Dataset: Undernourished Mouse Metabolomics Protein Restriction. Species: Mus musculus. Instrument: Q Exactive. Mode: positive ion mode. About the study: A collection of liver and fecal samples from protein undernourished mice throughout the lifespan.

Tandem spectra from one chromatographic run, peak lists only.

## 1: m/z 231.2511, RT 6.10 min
57.0700		15
62.0602		13
71.0855		8
75.0219		6
231.2507		100

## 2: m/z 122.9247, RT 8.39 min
50.0638		55
67.0542		100
95.0494		75
105.0699		94
112.0380		67

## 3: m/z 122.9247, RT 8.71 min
82.0526		100
88.9573		78
